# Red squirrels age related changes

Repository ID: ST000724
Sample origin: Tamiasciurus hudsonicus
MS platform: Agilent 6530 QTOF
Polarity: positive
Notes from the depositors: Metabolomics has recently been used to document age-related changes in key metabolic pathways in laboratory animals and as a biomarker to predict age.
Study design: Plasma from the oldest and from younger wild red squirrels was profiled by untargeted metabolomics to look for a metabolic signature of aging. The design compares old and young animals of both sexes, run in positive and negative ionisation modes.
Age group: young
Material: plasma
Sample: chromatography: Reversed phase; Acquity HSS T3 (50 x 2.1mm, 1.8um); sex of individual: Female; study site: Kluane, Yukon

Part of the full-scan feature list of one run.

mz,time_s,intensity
533.838,1345,3.3e3
543.325,1345,2.7e3
794.506,1345,2.6e3
282.652,1345,2.0e3
821.976,1345,1.7e3
618.277,1345,1.7e3
807.492,1345,1.7e3
288.641,1346,7.6e3
517.372,1346,6.1e3
561.391,1346,5.2e3
809.987,1346,4.4e3
548.813,1346,4.3e3
549.815,1346,3.9e3
560.311,1346,3.9e3
625.454,1346,3.6e3
512.405,1346,2.4e3
291.638,1346,1.9e3
272.667,1346,2.1e3
556.442,1346,1.8e3
240.098,1346,1.7e3
520.807,1347,5.4e3
780.979,1347,3.8e3
605.424,1347,3.7e3
288.142,1347,3.4e3
624.284,1347,2.1e3
546.812,1347,1.9e3
959.613,1347,1.8e3
792.485,1347,1.7e3
530.791,1347,1.7e3
970.673,1347,3.1e3
649.447,1347,3.0e3
535.826,1347,2.6e3
693.472,1347,2.5e3
781.491,1347,2.4e3
259.632,1348,6.2e3
612.323,1348,4.1e3
617.277,1348,4.0e3
535.831,1348,2.7e3
449.325,1348,2.5e3
399.307,1348,2.1e3
455.352,1348,4.9e3
277.212,1348,1.8e3
602.300,1349,4.1e3
468.307,1349,2.7e3
267.646,1349,2.5e3
443.333,1349,2.4e3
644.392,1349,2.3e3
311.253,1349,3.5e3
487.361,1349,2.4e3
674.425,1349,2.3e3
267.163,1350,7.0e3
326.164,1350,5.6e3
385.242,1350,3.0e3
154.598,1350,2.7e3
324.162,1350,2.5e3
728.447,1350,2.3e3
328.158,1350,2.1e3
335.256,1350,2.0e3
658.380,1350,1.7e3
368.199,1350,4.0e3
305.662,1350,3.6e3
365.191,1350,2.8e3
585.376,1350,2.2e3
619.431,1350,1.9e3
636.388,1350,1.8e3
535.333,1351,5.1e3
600.326,1351,4.5e3
438.300,1351,2.8e3
794.494,1351,2.0e3
639.409,1351,1.8e3
372.311,1351,8.6e3
197.120,1351,8.1e3
451.792,1351,8.1e3
337.269,1351,6.9e3
283.642,1351,6.7e3
263.236,1351,5.8e3
304.154,1351,5.4e3
590.298,1351,5.4e3
538.314,1351,5.3e3
284.640,1351,3.7e3
411.206,1351,3.5e3
605.281,1351,3.2e3
460.781,1351,3.2e3
282.641,1351,3.1e3
540.316,1351,2.8e3
275.655,1351,2.2e3
365.266,1352,4.1e3
490.293,1352,2.4e3
391.330,1352,4.6e3
256.263,1352,3.1e3
167.012,1352,2.5e3
369.346,1352,2.5e3
141.959,1353,8.5e3
260.658,1353,2.4e3
302.650,1353,8.3e3
567.343,1353,5.4e3
628.314,1353,4.3e3
690.430,1353,2.7e3
643.295,1353,2.2e3
480.319,1353,1.8e3
